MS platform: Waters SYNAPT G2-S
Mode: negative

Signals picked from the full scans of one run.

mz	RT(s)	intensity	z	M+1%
524.849	262	1.8e2	-	-
322.856	262	1.7e2	-	-
192.930	262	1.6e2	-	-
254.917	263	6.5e2	-	-
434.916	263	5.9e2	-	-
521.911	263	4.0e2	-	-
261.891	263	2.6e2	-	-
572.850	263	2.3e2	-	-
165.903	263	2.1e2	-	-
515.894	263	1.6e2	-	-
592.872	264	6.7e2	-	-
342.873	264	3.4e2	-	-
320.924	264	3.4e2	-	-
118.966	264	2.6e2	-	-
461.803	264	2.3e2	-	-
318.951	264	2.1e2	-	-
700.780	264	1.4e2	-	-
580.837	266	4.9e2	-	-
354.923	266	2.0e2	-	-
337.870	266	1.6e2	-	-
134.866	266	1.5e2	-	-
290.948	267	5.7e2	-	-
544.822	267	3.1e2	-	-
602.856	267	2.9e2	-	-
508.843	267	2.4e2	-	-
612.805	267	2.1e2	-	-
446.868	267	1.9e2	-	-
452.875	267	1.8e2	-	-
400.907	267	1.4e2	-	-
420.903	268	4.3e2	-	-
244.880	268	4.0e2	-	-
351.251	268	3.0e2	-	-
634.801	268	2.6e2	-	-
262.852	268	2.0e2	-	-
478.844	268	2.0e2	-	-
712.836	268	1.7e2	-	-
664.828	269	3.8e2	-	-
210.905	269	2.7e2	-	-
360.973	269	2.6e2	-	-
176.961	269	2.4e2	-	-
738.789	269	2.3e2	-	-
482.851	269	2.2e2	-	-
702.782	269	2.2e2	-	-
230.955	269	2.0e2	-	-
341.866	269	2.0e2	-	-
332.882	269	1.7e2	-	-
602.827	270	4.8e2	-	-
232.915	270	4.1e2	-	-
358.935	270	3.3e2	-	-
308.919	270	3.0e2	-	-
796.831	270	2.6e2	-	-
598.851	270	2.6e2	-	-
240.869	271	4.1e2	-	-
589.899	271	2.7e2	-	-
692.831	271	2.4e2	-	-
784.776	271	1.9e2	-	-
880.785	271	1.8e2	-	-
370.888	271	1.7e2	-	-
588.853	271	1.6e2	-	-
369.863	271	1.3e2	-	-
216.944	272	2.6e2	-	-
352.921	272	2.3e2	-	-
570.888	272	2.1e2	-	-
716.813	272	2.1e2	-	-
646.848	272	1.7e2	-	-
874.762	272	1.5e2	-	-
225.940	272	1.5e2	-	-
420.908	273	3.2e2	-	-
184.951	273	2.8e2	-	-
508.839	273	2.4e2	-	-
311.934	273	2.3e2	-	-
268.869	273	2.2e2	-	-
390.886	273	2.0e2	-	-
158.893	273	1.8e2	-	-
596.812	273	1.6e2	-	-
342.900	273	1.4e2	-	-
368.889	274	4.7e2	-	-
508.873	274	4.5e2	-	-
550.839	274	4.0e2	-	-
648.827	274	3.2e2	-	-
234.872	274	2.7e2	-	-
434.904	274	2.6e2	-	-
655.845	274	2.2e2	-	-
412.861	274	2.0e2	-	-
291.881	274	1.8e2	-	-
245.895	274	1.8e2	-	-
496.887	275	3.3e2	-	-
748.785	275	3.1e2	-	-
744.810	275	2.5e2	-	-
252.938	275	2.5e2	-	-
460.859	275	2.2e2	-	-
484.882	275	1.8e2	-	-
760.746	275	1.5e2	-	-
214.912	277	3.6e2	-	-
498.823	277	3.6e2	-	-
408.852	277	2.8e2	-	-
196.921	277	2.6e2	-	-
344.876	277	2.4e2	-	-
626.872	277	2.3e2	-	-
194.941	277	2.2e2	-	-
281.951	278	5.6e2	-	-
485.912	278	1.6e2	-	-
417.923	278	1.5e2	-	-
134.007	279	6.2e2	-	-
256.910	279	4.0e2	-	-
292.892	279	2.1e2	-	-
320.886	279	2.1e2	-	-
582.846	279	1.7e2	-	-
290.888	280	3.2e2	-	-
460.835	280	2.8e2	-	-
284.267	280	2.3e2	-	-
354.924	280	1.9e2	-	-
750.784	280	1.6e2	-	-
708.790	280	1.5e2	-	-
398.900	281	5.8e2	-	-
178.949	281	4.4e2	-	-
502.896	281	4.2e2	-	-
254.906	281	3.9e2	-	-
256.235	281	2.8e2	-	-
786.838	281	2.7e2	-	-
565.805	281	2.6e2	-	-
206.898	281	2.4e2	-	-
390.895	281	2.3e2	-	-
746.786	281	1.7e2	-	-
812.799	281	1.6e2	-	-
654.841	282	8.6e2	-	-
290.949	282	5.8e2	-	-
340.866	282	3.3e2	-	-
556.857	282	2.3e2	-	-
161.894	282	1.8e2	-	-
440.887	283	6.2e2	-	-
370.886	283	3.4e2	-	-
146.939	283	3.2e2	-	-
602.833	283	2.9e2	-	-
610.809	283	2.8e2	-	-
564.870	283	2.8e2	-	-
638.803	283	2.6e2	-	-
317.879	283	2.6e2	-	-
465.849	283	2.2e2	-	-
399.831	283	2.0e2	-	-
165.902	283	2.0e2	-	-
349.851	283	1.8e2	-	-
533.836	283	1.6e2	-	-
317.951	284	6.0e2	-	-
186.989	284	4.5e2	-	-
328.903	284	3.0e2	-	-
660.867	284	2.8e2	-	-
644.848	284	2.6e2	-	-
480.848	284	2.2e2	-	-
297.901	284	2.2e2	-	-
461.805	284	1.9e2	-	-
437.852	284	1.9e2	-	-
556.874	284	1.9e2	-	-
280.965	284	1.8e2	-	-
676.829	284	1.8e2	-	-
684.807	285	3.1e2	-	-
279.857	285	2.9e2	-	-
351.250	285	2.6e2	-	-
670.847	285	2.3e2	-	-
160.977	285	1.9e2	-	-
616.819	285	1.7e2	-	-
323.854	285	1.7e2	-	-
342.871	286	3.3e2	-	-
496.881	286	2.4e2	-	-
250.964	286	2.3e2	-	-
400.866	286	2.1e2	-	-
274.887	288	5.5e2	-	-
300.903	288	4.0e2	-	-
440.852	288	2.9e2	-	-
760.819	288	2.6e2	-	-
489.800	288	2.4e2	-	-
246.937	288	2.0e2	-	-
439.820	288	1.9e2	-	-
242.871	288	1.7e2	-	-
444.865	289	5.8e2	-	-
246.920	289	2.8e2	-	-
634.798	289	2.8e2	-	-
436.877	289	2.4e2	-	-
558.885	289	2.2e2	-	-
281.853	289	1.6e2	-	-
176.959	290	3.7e2	-	-
254.907	290	2.8e2	-	-
458.879	290	2.3e2	-	-
858.802	290	2.0e2	-	-
492.807	290	1.9e2	-	-
624.865	290	1.5e2	-	-
178.933	291	7.2e2	-	-
660.858	291	5.8e2	-	-
326.904	291	3.7e2	-	-
446.868	291	3.3e2	-	-
228.892	291	3.2e2	-	-
576.827	291	2.8e2	-	-
392.848	291	2.6e2	-	-
738.792	291	2.6e2	-	-
556.881	291	2.4e2	-	-
566.803	291	1.7e2	-	-
680.803	291	1.5e2	-	-
482.853	292	3.7e2	-	-
421.810	292	2.9e2	-	-
344.874	292	2.5e2	-	-
